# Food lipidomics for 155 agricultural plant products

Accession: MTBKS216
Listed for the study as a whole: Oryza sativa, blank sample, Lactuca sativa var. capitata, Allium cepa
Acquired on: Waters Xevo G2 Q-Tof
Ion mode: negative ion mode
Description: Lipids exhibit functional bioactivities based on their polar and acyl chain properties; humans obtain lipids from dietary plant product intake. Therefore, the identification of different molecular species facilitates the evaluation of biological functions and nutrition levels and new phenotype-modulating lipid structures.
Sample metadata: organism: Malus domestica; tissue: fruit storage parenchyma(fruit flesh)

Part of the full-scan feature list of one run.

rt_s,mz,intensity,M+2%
376,180.844,6.5e2,-
376,109.044,5.4e2,-
377,115.003,5.5e2,-
378,840.651,8.0e2,-
380,914.693,6.1e2,-
382,115.001,5.1e2,-
383,133.013,1.2e3,-
384,1006.761,9.7e2,-
385,669.444,4.9e2,-
385,322.713,4.8e2,-
386,1005.771,1.4e3,26
386,695.469,6.1e2,-
386,144.880,5.2e2,-
390,158.975,1.0e3,-
393,1031.765,4.7e2,-
394,180.839,8.6e2,-
394,669.449,4.8e2,-
395,115.002,6.1e2,-
395,144.883,5.3e2,-
395,133.012,8.8e2,-
400,158.975,1.2e3,-
400,695.457,7.5e2,-
401,320.717,5.1e2,-
402,180.839,9.5e2,-
403,176.843,1.1e3,-
405,180.842,7.5e2,-
406,133.014,9.6e2,-
406,109.041,7.2e2,-
408,180.840,8.0e2,-
409,1034.789,5.4e2,-
410,158.976,8.1e2,-
411,322.714,7.0e2,-
411,144.882,7.0e2,-
412,133.014,8.7e2,-
413,320.718,5.8e2,-
418,100.933,1.6e3,-
418,180.837,9.9e2,-
418,320.721,6.1e2,-
421,180.839,6.7e2,-
422,695.463,4.7e2,-
422,133.012,5.9e2,-
424,158.976,1.2e3,-
425,176.843,1.4e3,-
425,180.841,6.2e2,-
426,180.837,1.0e3,-
428,133.014,8.5e2,-
429,322.715,5.5e2,-
433,180.840,8.9e2,-
435,197.804,7.2e2,-
436,158.975,1.2e3,-
436,320.715,5.4e2,-
437,123.059,8.4e2,-
438,133.013,1.1e3,-
441,176.843,1.2e3,-
441,180.839,8.6e2,-
441,322.718,7.5e2,-
442,100.928,7.7e2,-
443,158.976,1.4e3,-
444,144.880,5.0e2,-
445,133.011,5.0e2,-
447,180.842,6.9e2,-
447,133.017,6.0e2,-
448,180.837,7.6e2,-
449,109.041,6.6e2,-
451,299.202,5.0e2,-
453,178.842,2.0e3,-
454,109.041,6.4e2,-
455,180.839,9.5e2,-
455,219.847,5.8e2,-
459,322.715,6.4e2,-
459,695.462,5.0e2,-
461,299.202,5.0e2,-
462,146.968,5.7e2,-
462,144.881,4.8e2,-
462,197.807,5.1e2,-
465,176.842,1.1e3,-
468,299.193,6.4e2,-
468,180.842,7.7e2,-
469,158.976,1.2e3,-
471,180.840,9.7e2,-
471,748.616,7.8e2,-
473,158.974,9.4e2,-
474,109.042,9.9e2,-
474,322.717,4.7e2,-
476,158.977,9.6e2,-
476,133.015,8.5e2,-
479,299.208,6.3e2,-
480,299.199,5.7e2,-
480,219.849,5.6e2,-
481,133.012,8.6e2,-
481,180.842,7.1e2,-
484,178.843,1.9e3,-
485,176.845,1.3e3,-
485,144.881,4.8e2,-
488,180.841,1.2e3,-
489,133.015,7.8e2,-
489,322.716,4.8e2,-
494,197.807,7.2e2,-
495,142.883,8.6e2,-
498,158.976,1.2e3,-
499,299.208,5.3e2,-
499,180.841,7.8e2,-
502,100.931,1.0e3,-
503,180.840,9.1e2,-
504,174.957,5.7e2,-
505,133.014,8.2e2,-
507,299.206,5.0e2,-
507,146.965,4.8e2,-
509,255.822,5.3e2,-
513,133.015,7.9e2,-
516,180.840,1.1e3,-
521,133.015,5.2e2,-
522,669.443,5.4e2,-
522,109.041,9.6e2,-
524,178.842,2.0e3,-
526,158.976,9.9e2,-
526,180.838,6.4e2,-
528,146.966,5.2e2,-
529,158.979,7.3e2,-
529,322.711,7.5e2,-
529,109.040,5.7e2,-
529,158.973,6.6e2,-
531,142.881,5.1e2,-
531,299.204,5.0e2,-
532,158.976,9.9e2,-
533,109.040,5.9e2,-
534,115.006,7.1e2,-
534,109.043,5.0e2,-
538,299.208,4.9e2,-
538,322.713,8.3e2,-
540,180.841,9.3e2,-
541,176.845,1.6e3,-
544,133.015,5.7e2,-
545,109.042,6.7e2,-
547,133.013,4.8e2,-
547,322.718,4.7e2,-
550,180.841,9.2e2,-
550,299.203,6.5e2,-
552,176.844,1.4e3,-
552,322.718,6.1e2,-
552,219.848,5.0e2,-
556,133.014,6.4e2,-
556,144.880,5.8e2,-
557,158.977,9.5e2,-
558,158.973,7.4e2,-
559,133.016,4.9e2,-
561,109.041,6.5e2,-
563,180.840,9.5e2,-
564,695.460,6.0e2,-
565,142.883,5.5e2,-
565,109.038,4.9e2,-
567,180.840,7.8e2,-
569,180.837,8.1e2,-
571,180.841,8.8e2,-
573,176.844,1.4e3,-
573,322.717,6.8e2,-
575,158.975,7.4e2,-
575,180.838,1.3e3,-
577,133.015,4.8e2,-
578,299.198,5.5e2,-
581,299.203,5.2e2,-
581,197.806,5.0e2,-
581,158.975,9.7e2,-
582,322.716,4.8e2,-
583,133.013,6.8e2,-
583,180.839,7.1e2,-
584,320.719,5.2e2,-
589,133.013,5.6e2,-
589,180.841,8.0e2,-
592,219.845,5.5e2,-
592,299.205,4.8e2,-
595,180.844,9.6e2,-
595,320.712,5.2e2,-
599,322.712,5.5e2,-
600,133.016,4.7e2,-
600,109.042,6.2e2,-
601,176.845,1.3e3,-
602,299.199,7.2e2,-
603,158.976,6.7e2,-
603,144.883,5.1e2,-
608,180.841,9.9e2,-
609,158.979,7.6e2,-
610,133.014,5.4e2,-
610,322.717,4.9e2,-
611,299.204,5.1e2,-
615,322.716,5.9e2,-
615,178.845,1.7e3,-
616,158.977,8.9e2,-
618,109.042,7.2e2,-
618,133.015,5.0e2,-
619,320.719,5.2e2,-
623,180.844,7.5e2,-
626,130.042,5.7e2,-
626,133.013,5.0e2,-
626,146.965,4.9e2,-
626,176.844,1.4e3,-
626,178.843,2.1e3,-
627,299.202,6.6e2,-
629,109.041,6.9e2,-
630,158.977,1.1e3,-
631,158.975,8.8e2,-
631,320.715,6.4e2,-
632,100.936,7.1e2,-
632,180.842,9.8e2,-
632,299.204,6.1e2,-
637,158.977,1.1e3,-
638,109.042,6.8e2,-
641,219.849,6.4e2,-
643,176.845,1.2e3,-
643,144.880,6.5e2,-
646,109.039,5.1e2,-
646,100.931,6.6e2,-
648,320.718,5.1e2,-
649,299.203,6.0e2,-
651,180.840,1.2e3,-
652,695.466,6.1e2,-
652,180.843,9.5e2,-
654,176.843,1.2e3,-
654,133.014,5.0e2,-
655,180.842,8.6e2,-
657,100.933,7.4e2,-
660,133.014,6.5e2,-
660,322.712,5.6e2,-
661,146.969,8.1e2,-
664,100.933,1.2e3,-
665,320.715,7.6e2,-
666,299.199,6.2e2,-
666,146.966,5.1e2,-
667,180.839,1.1e3,-
667,178.842,2.1e3,-
668,109.040,7.0e2,-
669,180.840,1.0e3,-
672,299.203,6.6e2,-
674,146.966,5.4e2,-
675,142.879,6.4e2,-
676,299.200,4.7e2,-
677,158.975,7.9e2,-
679,322.715,5.3e2,-
680,299.203,5.8e2,-
681,158.977,8.3e2,-
681,109.040,6.8e2,-
681,158.973,6.0e2,-
682,176.843,1.5e3,-
684,180.842,7.4e2,-
685,299.202,8.2e2,-
686,158.973,5.9e2,-
688,180.839,8.9e2,-
690,146.965,5.5e2,-
692,180.842,8.7e2,-
692,158.973,6.5e2,-
692,299.204,5.8e2,-
694,144.879,4.8e2,-
694,158.971,8.2e2,-
695,158.975,7.5e2,-
696,133.013,6.1e2,-
696,146.967,4.9e2,-
697,299.200,5.4e2,-
698,176.843,1.2e3,-
698,299.206,5.3e2,-
698,100.933,9.5e2,-
702,144.880,5.2e2,-
702,176.843,1.2e3,-
702,299.202,7.4e2,-
705,158.975,5.6e2,-
706,100.933,4.9e2,-
707,146.965,5.1e2,-
710,178.843,2.0e3,-
710,158.974,8.9e2,-
713,158.979,5.7e2,-
715,322.715,4.7e2,-
716,144.882,5.1e2,-
716,320.719,5.8e2,-
717,299.202,7.5e2,-
717,195.811,5.4e2,-
718,109.041,6.9e2,-
718,100.931,5.4e2,-
721,158.976,6.5e2,-
721,100.935,7.5e2,-
723,133.015,5.4e2,-
725,109.040,5.9e2,-
728,176.844,1.4e3,-
729,133.014,5.0e2,-
731,158.976,7.8e2,-
732,178.843,2.1e3,-
733,176.846,1.1e3,-
733,322.715,5.0e2,-
736,180.841,1.0e3,-
737,100.934,6.6e2,-
739,158.977,8.1e2,-
740,176.845,1.7e3,-
743,109.039,5.9e2,-
743,299.202,5.8e2,-
744,142.884,6.0e2,-
747,178.843,1.9e3,-
750,133.016,5.0e2,-
750,100.935,7.9e2,-
752,109.043,5.5e2,-
752,158.977,7.1e2,-
753,115.004,5.3e2,-
753,299.202,4.8e2,-
753,322.719,4.9e2,-
755,146.969,7.9e2,-
757,109.042,5.9e2,-
757,180.841,8.9e2,-
760,146.968,6.1e2,-
760,100.933,6.7e2,-
760,109.043,5.1e2,-
761,109.040,1.2e3,-
761,100.936,4.8e2,-
762,180.843,9.5e2,-
762,320.721,5.3e2,-
763,144.884,4.9e2,-
764,133.015,7.3e2,-
767,109.042,4.9e2,-
768,322.709,5.2e2,-
770,219.845,5.6e2,-
770,219.848,5.3e2,-
771,695.469,4.7e2,-
773,176.844,1.4e3,-
773,320.716,5.0e2,-
773,109.041,6.8e2,-
775,100.935,6.8e2,-
776,176.845,1.2e3,-
777,187.866,5.9e2,-
778,180.841,1.3e3,-
779,178.843,2.5e3,-
779,146.968,4.9e2,-
780,109.045,7.6e2,-
785,174.956,5.6e2,-
788,320.725,5.0e2,-
791,109.040,5.1e2,-
792,219.846,8.1e2,-
794,146.965,6.8e2,-
795,320.721,5.3e2,-
796,176.843,1.2e3,-
797,160.846,5.5e2,-
797,174.953,4.9e2,-
800,133.014,4.9e2,-
801,320.721,5.8e2,-
805,109.038,7.2e2,-
806,182.923,4.8e2,-
806,221.844,6.2e2,-
807,180.920,6.8e2,-
808,176.841,7.8e2,-
809,180.840,7.9e2,-
811,109.041,6.1e2,-
812,109.038,5.4e2,-
814,134.865,5.7e2,-
815,132.865,8.6e2,-
815,176.843,1.0e3,-
818,109.040,5.4e2,-
820,132.868,4.7e2,-
821,180.836,5.6e2,-
822,176.842,9.3e2,-
824,134.865,6.5e2,-
827,134.866,5.1e2,-
829,109.037,5.4e2,-
831,176.843,9.0e2,-
833,210.948,6.7e2,-
833,132.868,6.6e2,-
834,180.838,8.3e2,-
834,160.837,6.6e2,-
835,219.848,5.4e2,-
839,210.951,6.1e2,-
839,180.840,7.7e2,-
841,133.014,5.5e2,-
847,109.038,6.1e2,-
848,180.839,7.0e2,-
849,176.842,8.9e2,-
850,176.844,7.8e2,-
850,197.808,4.9e2,-
855,109.041,6.2e2,-
858,132.866,6.9e2,-
859,221.842,6.2e2,-
860,197.808,4.8e2,-
861,176.841,1.0e3,-
862,210.945,5.4e2,-
864,180.839,7.0e2,-
866,176.844,9.2e2,-
867,219.847,5.3e2,-
